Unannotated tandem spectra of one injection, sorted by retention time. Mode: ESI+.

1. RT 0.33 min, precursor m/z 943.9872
strong (>30%): 943.9924
medium (5-30%): 165.0885 322.9003 352.8318 511.8340 601.4921 700.0640 772.7942 794.9124 798.2020 881.4895

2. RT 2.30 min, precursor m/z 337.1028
strong (>30%): 337.1020
medium (5-30%): 117.0923 136.0051 164.0301 234.0326 255.1049 265.0241 280.9519 290.8731 293.0423 300.0320 309.1062 314.0941 318.9601

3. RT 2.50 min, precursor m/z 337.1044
strong (>30%): 337.1018
medium (5-30%): 123.1073 153.0963 154.9948 156.9897 226.9627 237.2243 254.9779 272.9818 277.9249 285.1054 307.1473 308.9207 327.9223

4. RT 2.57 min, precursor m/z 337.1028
strong (>30%): 337.1038
medium (5-30%): 101.0602 105.0306 226.9577 244.9457 248.0314 259.9644 281.0743 286.8560 287.8709 298.0520 302.0101 321.1650 330.3379

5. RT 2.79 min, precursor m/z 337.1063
strong (>30%): 337.1024
medium (5-30%): 129.0910 149.0583 173.9504 225.9829 227.0048 274.8682 277.0148 278.9236 296.0359 296.9162 298.0686 299.9406 331.1523

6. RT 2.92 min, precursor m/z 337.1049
strong (>30%): 337.1054
medium (5-30%): 88.9505 162.9001 170.9624 221.0312 221.9531 231.9584 249.0139 251.9390 257.1046 270.2828 318.9495 320.8511 328.1380

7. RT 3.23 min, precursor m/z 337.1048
strong (>30%): 337.1007
medium (5-30%): 147.0398 167.9162 183.0656 187.9638 241.9008 265.0193 274.9615 277.9421 291.0002 292.1134 297.0133 309.9735 327.8962

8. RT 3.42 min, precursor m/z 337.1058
strong (>30%): 139.0497 172.9530 190.9635 196.8552 202.0951 211.0710 239.9517 242.0464 259.9682 276.1020 283.0790 295.0833 299.9992 318.3511

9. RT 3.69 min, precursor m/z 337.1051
strong (>30%): 337.1079
medium (5-30%): 145.9768 161.0208 162.0762 173.0228 228.9338 258.9731 264.9986 282.9858 291.9451 294.0140 299.9037 326.0496 335.2082

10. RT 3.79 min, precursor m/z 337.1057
strong (>30%): 136.9239 190.9043 215.9698 221.9361 223.9134 225.0351 253.1058 277.1302 281.0678 284.8970 294.9134 303.0591 308.9370 335.1280

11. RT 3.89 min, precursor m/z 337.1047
strong (>30%): 337.1039
medium (5-30%): 136.0854 182.1287 253.1100 267.9454 268.9644 281.9527 283.0256 285.0456 292.0164 300.0025 301.2477 313.1295 316.0511

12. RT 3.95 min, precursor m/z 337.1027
strong (>30%): 337.1028
medium (5-30%): 80.9464 143.9972 148.0384 232.9070 240.0512 248.9889 265.9501 278.9962 296.0972 309.9505 314.9265 317.9600 319.2746

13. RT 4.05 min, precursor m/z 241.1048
strong (>30%): 241.1039
medium (5-30%): 140.9920 142.9403 146.8842 159.9491 176.9542 177.0083 186.9644 205.0159 218.0955 219.0475 225.0286 237.0851 238.0564

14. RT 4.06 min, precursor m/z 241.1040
strong (>30%): 241.1034
medium (5-30%): 141.9551 142.0167 148.0360 159.9624 162.0608 163.9418 188.0361 209.9459 211.9283 213.0721 218.0095 231.0172 238.9077

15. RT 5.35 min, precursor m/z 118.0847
strong (>30%): 118.0851
medium (5-30%): 76.0269 89.0100 98.0162 111.9675

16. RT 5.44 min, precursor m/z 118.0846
strong (>30%): 118.0862
medium (5-30%): 101.5083 103.9511 105.5352

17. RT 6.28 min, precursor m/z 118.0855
strong (>30%): 118.0842
medium (5-30%): 76.9334 85.0051

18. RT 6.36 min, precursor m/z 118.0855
strong (>30%): 118.0859
weak (<5%): 94.9869

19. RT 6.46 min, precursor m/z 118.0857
strong (>30%): 118.0839
medium (5-30%): 94.5325

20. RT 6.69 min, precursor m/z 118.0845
strong (>30%): 118.0851
medium (5-30%): 76.9263 106.0341

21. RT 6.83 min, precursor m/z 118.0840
strong (>30%): 118.0855
medium (5-30%): 105.5176

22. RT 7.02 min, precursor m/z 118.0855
strong (>30%): 118.0852
medium (5-30%): 117.9486

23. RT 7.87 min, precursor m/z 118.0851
strong (>30%): 118.0849
medium (5-30%): 76.9280

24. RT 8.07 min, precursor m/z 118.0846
strong (>30%): 118.0856
medium (5-30%): 107.5146

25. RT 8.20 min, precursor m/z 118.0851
strong (>30%): 118.0846
medium (5-30%): 105.5391

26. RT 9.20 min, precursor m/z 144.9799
strong (>30%): 121.9660 144.9790
medium (5-30%): 97.9907 116.0062 126.9626 131.9620
weak (<5%): 84.9576 122.9618 122.9787 132.9640

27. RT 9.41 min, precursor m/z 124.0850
strong (>30%): 124.0851
medium (5-30%): 83.0593

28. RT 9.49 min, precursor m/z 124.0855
strong (>30%): 124.0842
medium (5-30%): 123.0936 124.0349
weak (<5%): 123.9594

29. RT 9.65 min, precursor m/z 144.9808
strong (>30%): 121.9635 131.9587 144.9775
medium (5-30%): 84.9567 85.0338 118.9659

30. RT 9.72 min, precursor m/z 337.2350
strong (>30%): 337.2316
medium (5-30%): 83.0176 121.0959 152.0694 157.8922 184.0747 210.9700 221.0055 236.9269 251.0290 307.8992 316.1482 320.8706
weak (<5%): 145.0406

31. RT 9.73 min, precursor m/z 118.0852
strong (>30%): 118.0837
medium (5-30%): 117.0710 117.9558
weak (<5%): 118.0599

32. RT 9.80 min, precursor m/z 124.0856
strong (>30%): 124.0837
medium (5-30%): 79.0489 101.9514

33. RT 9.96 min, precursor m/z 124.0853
strong (>30%): 124.0845
medium (5-30%): 84.0393 95.0488

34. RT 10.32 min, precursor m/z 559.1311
strong (>30%): 559.1282
medium (5-30%): 223.0708 227.0376 301.0498 373.1015 551.4210
weak (<5%): 268.9930 283.0052 355.0560 357.0711 516.2543 543.1350 553.6520

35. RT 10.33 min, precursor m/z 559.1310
strong (>30%): 559.1303
weak (<5%): 154.9495 225.0359 225.0614 341.9504 351.8501 355.0562 368.2119 452.0161 499.4920 509.9313 528.0074 531.5175 556.5266

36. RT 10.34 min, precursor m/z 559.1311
strong (>30%): 559.1307
medium (5-30%): 287.0056
weak (<5%): 87.9754 135.1154 224.0515 239.9366 360.8842 441.8339 502.1344 519.1694 530.2438 557.3829

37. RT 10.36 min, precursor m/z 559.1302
strong (>30%): 559.1324
medium (5-30%): 135.9692 292.9695 359.0789 427.0969 450.8511 458.2834 474.3763 486.1372 511.9559 546.3764
weak (<5%): 168.9325 371.0994 541.4109

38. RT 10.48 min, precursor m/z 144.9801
strong (>30%): 121.9646 144.9815
medium (5-30%): 123.9651 131.9607
weak (<5%): 122.9707 135.9624

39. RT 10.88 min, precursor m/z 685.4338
strong (>30%): 685.4406
medium (5-30%): 353.2841 354.2839
weak (<5%): 384.1429 398.0227 399.7883 440.2159 444.9792 468.7363 487.3679 496.2705 508.9265 567.0321 633.0463

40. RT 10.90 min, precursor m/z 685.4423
strong (>30%): 685.4396
medium (5-30%): 299.0688 325.0256 353.2843 354.2815 666.4751 683.3036
weak (<5%): 107.9636 188.9710 253.1053 284.9155 327.9145 541.7157 603.9858

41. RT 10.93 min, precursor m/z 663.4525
strong (>30%): 495.2679 607.3846 663.4608
medium (5-30%): 172.8810 327.0808 334.2070 368.2867 383.1286 439.2019 440.2048 496.2637 497.3110 551.3290 572.8757

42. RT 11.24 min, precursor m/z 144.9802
strong (>30%): 121.9650
medium (5-30%): 123.9627 131.9613 144.9804
weak (<5%): 85.0373 103.9553 122.9715 141.9796

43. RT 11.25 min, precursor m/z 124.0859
strong (>30%): 124.0845
medium (5-30%): 83.0587

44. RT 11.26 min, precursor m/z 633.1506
strong (>30%): 633.1481
medium (5-30%): 147.1169 223.0651 372.0849 629.9682
weak (<5%): 97.0621 155.0262 183.0254 371.0943 373.0895 498.1941 506.0711 553.3348 571.5312

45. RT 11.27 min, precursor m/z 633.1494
strong (>30%): 633.1479
medium (5-30%): 357.0701
weak (<5%): 102.0653 167.0545 224.0625 276.9021 299.0863 301.0563 354.8277 358.0623 371.0670 371.0984 373.0992 623.8368

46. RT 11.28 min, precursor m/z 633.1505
strong (>30%): 633.1548
medium (5-30%): 373.0988 447.1691
weak (<5%): 87.9762 169.0324 210.0193 264.2342 268.9989 301.0578 387.8857 420.9421 472.7437 549.6329 598.2755

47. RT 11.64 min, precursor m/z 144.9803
strong (>30%): 121.9644 144.9794
medium (5-30%): 131.9592
weak (<5%): 122.9667 123.9627 133.9562

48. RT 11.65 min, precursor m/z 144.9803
strong (>30%): 121.9639
medium (5-30%): 123.9643 131.9604 144.9809
weak (<5%): 133.9592

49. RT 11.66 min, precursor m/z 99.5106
strong (>30%): 97.0092
medium (5-30%): 88.0075 89.0006 98.0043

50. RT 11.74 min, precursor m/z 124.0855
strong (>30%): 124.0858
weak (<5%): 83.0579 93.0628 107.0537 121.9640

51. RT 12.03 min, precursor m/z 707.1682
strong (>30%): 707.1669
medium (5-30%): 184.8871 267.1685 267.8835 295.0959 371.0986 373.1202 384.9976 386.0415 504.6691 559.0403 668.0855
weak (<5%): 300.0589 429.0945

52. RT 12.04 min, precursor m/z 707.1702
strong (>30%): 707.1695
weak (<5%): 97.1049 223.0667 225.0301 286.0090 359.0266 373.1014 431.0829 445.1222 447.1187 494.3597 519.1392 662.9763 703.3436

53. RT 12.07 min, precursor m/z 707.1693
strong (>30%): 707.1648
medium (5-30%): 208.0278 318.2198
weak (<5%): 200.0464 215.9771 223.0557 285.0097 293.1685 299.0809 300.0668 357.0637 372.0898 447.1191 485.8384

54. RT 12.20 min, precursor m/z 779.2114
strong (>30%): 779.2076
medium (5-30%): 150.0146 168.0315 184.8775 203.8907 285.0149 333.0264 359.0189 359.2224 373.0995 425.7285 429.7950 670.0607 775.5141

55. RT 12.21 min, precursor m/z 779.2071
strong (>30%): 779.2012
medium (5-30%): 230.0221 244.9178 300.0575 324.8147 342.0180 359.0339 371.0959 372.1095 373.0895 417.2906 446.1243 693.9717 777.2861

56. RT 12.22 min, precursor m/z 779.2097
strong (>30%): 779.2040
medium (5-30%): 208.0334 285.0156 299.0890 353.1896 355.0626 357.0714 371.0975 372.0995 373.0932 445.1718 775.2487 777.2225 777.2584

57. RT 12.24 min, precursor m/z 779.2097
strong (>30%): 779.2087
medium (5-30%): 223.0640 267.9991 281.0580 300.0880 341.0165 357.0737 371.1069 372.1006 373.0993 441.2991 447.1107 504.1114
weak (<5%): 284.8089

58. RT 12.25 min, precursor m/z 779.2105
strong (>30%): 779.2111
medium (5-30%): 223.0641 268.9762 297.0844 299.0675 355.0661 371.0981 372.1023 373.0849 447.1186
weak (<5%): 267.0060 301.0670 446.1243 610.7975

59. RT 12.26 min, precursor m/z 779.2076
strong (>30%): 779.2087
medium (5-30%): 225.0420 287.0156 299.0637 355.0568 361.0212 371.0971 373.0980 441.3014 447.1194
weak (<5%): 207.0275 223.0533 284.0350 445.1115

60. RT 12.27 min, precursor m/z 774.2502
strong (>30%): 223.0641 266.9976 285.0086 285.9973 297.0808 299.0589 355.0685 356.0695 371.0995 445.1227
medium (5-30%): 301.0580 372.0989 446.0938 447.1197

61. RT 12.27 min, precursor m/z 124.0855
strong (>30%): 124.0862
medium (5-30%): 83.0594
weak (<5%): 84.0434 115.9629

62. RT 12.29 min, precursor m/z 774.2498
strong (>30%): 167.0570 223.0633 225.0417 281.0496 285.0079 299.0626 356.0719 371.0974 372.1006 429.0902 445.1193
medium (5-30%): 147.0776 270.9787 355.0612

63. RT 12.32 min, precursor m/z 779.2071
strong (>30%): 779.2090
medium (5-30%): 287.0059 299.0599 300.0584 355.0705 356.0716 371.1024 372.1004 373.1011
weak (<5%): 223.0667 285.0036 357.0691 359.0240 447.1167

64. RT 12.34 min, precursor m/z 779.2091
strong (>30%): 779.2061
medium (5-30%): 285.0064 299.0673 359.0287 371.0988 372.0998 373.0988 445.1216 446.1133 447.1184
weak (<5%): 215.9996 355.0644 356.0764 776.2645

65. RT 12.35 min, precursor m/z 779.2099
strong (>30%): 779.2073
medium (5-30%): 355.0674 371.1034 372.0987
weak (<5%): 223.0671 224.0638 225.0399 286.0068 299.0555 300.0602 357.0727 373.0992 446.1114 447.1206

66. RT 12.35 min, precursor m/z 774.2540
strong (>30%): 225.0413 299.0601 300.0620 355.0688 359.0299 371.1002 372.0996 373.0924 445.1195
medium (5-30%): 223.0636 265.0134 281.0540 285.0053 356.0745

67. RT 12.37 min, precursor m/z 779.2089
strong (>30%): 779.2097
medium (5-30%): 300.0640 357.0679 371.0990 372.0971 373.1038 430.0873 445.1212 447.1154 447.1381
weak (<5%): 223.0613 285.0031 297.0753 299.0545

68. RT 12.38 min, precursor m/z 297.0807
strong (>30%): 141.0914 181.0832 183.9724 191.0115 199.8770 212.9592 237.1303 247.0124 251.9121 256.1215 265.0201 266.9961 268.9937 281.0504

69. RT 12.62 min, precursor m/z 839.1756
strong (>30%): 839.1730
medium (5-30%): 190.8940 225.0406 264.8614 281.0475 297.0800 355.0695 356.0720 357.0876 371.0964 372.1049 373.1103 437.9642 445.1350

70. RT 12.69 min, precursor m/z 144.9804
strong (>30%): 121.9645 144.9802
medium (5-30%): 123.9639 131.9605

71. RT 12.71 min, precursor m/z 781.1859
strong (>30%): 781.1860
medium (5-30%): 215.9966 223.0660 285.0084 287.0049 359.0533 360.0303 371.0841 371.1086 372.0981 373.0880 447.0999 778.2711 779.2072

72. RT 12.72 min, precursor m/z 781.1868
strong (>30%): 781.1872
medium (5-30%): 371.1014
weak (<5%): 225.0462 282.0527 297.0859 298.0822 299.0522 300.0624 357.0708 360.0190 372.1052 373.0952 447.1209 779.2111

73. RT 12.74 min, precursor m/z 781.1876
strong (>30%): 781.1860
medium (5-30%): 299.0592 371.0946 373.1036
weak (<5%): 223.0636 225.0513 273.9153 281.0557 287.0128 356.0747 357.0711 360.0298 431.0971 779.4910

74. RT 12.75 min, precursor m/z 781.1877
strong (>30%): 781.1930
medium (5-30%): 228.0516 268.9959 371.1022 372.1009 419.9918 693.9863 777.5210 779.4980
weak (<5%): 244.8426 300.7896 360.0229 535.8134 779.2036

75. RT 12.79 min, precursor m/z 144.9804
strong (>30%): 121.9641 144.9801
medium (5-30%): 123.9624 131.9583

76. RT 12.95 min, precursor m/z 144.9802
strong (>30%): 121.9648
medium (5-30%): 131.9593 144.9796
weak (<5%): 123.9626

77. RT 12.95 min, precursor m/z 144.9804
strong (>30%): 121.9640 144.9803
medium (5-30%): 123.9621 131.9592
weak (<5%): 132.9598

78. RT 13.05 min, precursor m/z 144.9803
strong (>30%): 121.9649
medium (5-30%): 123.9626 131.9600 144.9802
weak (<5%): 133.9573

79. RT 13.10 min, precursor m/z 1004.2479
strong (>30%): 299.0626 371.1001 1004.2456
medium (5-30%): 225.0411 226.0424 285.0087 286.0103 355.0689 359.0248 373.0960 374.1033 429.0891 431.0892 447.1201

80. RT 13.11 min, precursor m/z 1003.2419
strong (>30%): 1003.2426
medium (5-30%): 226.0435 267.0020 268.0020 285.0101 299.0592 301.0622 355.0712 356.0708 359.0176 360.0291 371.1026 372.1047 445.1185

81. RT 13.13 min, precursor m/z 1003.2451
strong (>30%): 371.1013 1003.2445
medium (5-30%): 167.0522 221.0861 225.0408 281.0468 285.0090 299.0644 355.0719 356.0704 357.0681 372.1008 373.1036 430.0862

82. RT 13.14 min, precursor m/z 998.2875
strong (>30%): 223.0634 225.0481 299.0575 355.0683 356.0661 359.0269 371.0998 372.0963 445.1131 446.1292
medium (5-30%): 285.0053 360.0338 373.0894 429.0952

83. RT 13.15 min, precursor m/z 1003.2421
strong (>30%): 371.1004 1003.2412
medium (5-30%): 223.0668 225.0465 285.0069 299.0591 355.0669 356.0633 357.0663 359.0244 371.1382 372.1017 373.1019 445.1248

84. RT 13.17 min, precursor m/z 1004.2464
strong (>30%): 1004.2422
medium (5-30%): 159.1327 168.0371 269.9750 299.0635 361.0177 371.1004 372.1236 373.1008 374.1023 447.1089 451.1113 504.1074 587.5480

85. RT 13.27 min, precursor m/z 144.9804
strong (>30%): 121.9642 144.9806
medium (5-30%): 123.9631 131.9610

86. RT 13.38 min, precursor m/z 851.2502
strong (>30%): 225.0439 285.0094 299.0636 300.0606 355.0679 356.0720 371.0985 372.1021 373.0993
medium (5-30%): 223.0655 297.0760 357.0649 445.1140 519.1350

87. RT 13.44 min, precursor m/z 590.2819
strong (>30%): 549.2545 550.2610 551.2537 587.5504
medium (5-30%): 191.1445 219.0949 271.0779 317.0349 517.1919 533.2138 535.2166 552.2555 588.5531
weak (<5%): 333.0754

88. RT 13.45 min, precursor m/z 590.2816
strong (>30%): 549.2526 550.2548 551.2536
medium (5-30%): 533.2216 552.2565 587.5495 588.5527
weak (<5%): 219.0923 301.0203 317.0287 331.1445 345.0682 493.1915 590.2759

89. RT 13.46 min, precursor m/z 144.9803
strong (>30%): 121.9649
medium (5-30%): 123.9622 131.9590 144.9808
weak (<5%): 133.9577

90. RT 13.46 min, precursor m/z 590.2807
strong (>30%): 549.2535 550.2563 551.2537
medium (5-30%): 191.1368 219.0932 310.3078 317.0359 517.1961 533.2274 535.2164 552.2487 587.5501
weak (<5%): 271.0794 588.5439

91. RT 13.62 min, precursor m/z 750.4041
strong (>30%): 709.3815 710.3914 711.3760 712.3767
medium (5-30%): 219.0731 219.0939 271.0727 331.1414 371.0953 471.1547 487.1688 693.3491 694.3541 709.3002

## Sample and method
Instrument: maXis 4G
Study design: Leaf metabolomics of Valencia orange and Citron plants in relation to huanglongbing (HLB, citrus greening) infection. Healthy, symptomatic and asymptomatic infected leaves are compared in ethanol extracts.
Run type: blank
Dataset: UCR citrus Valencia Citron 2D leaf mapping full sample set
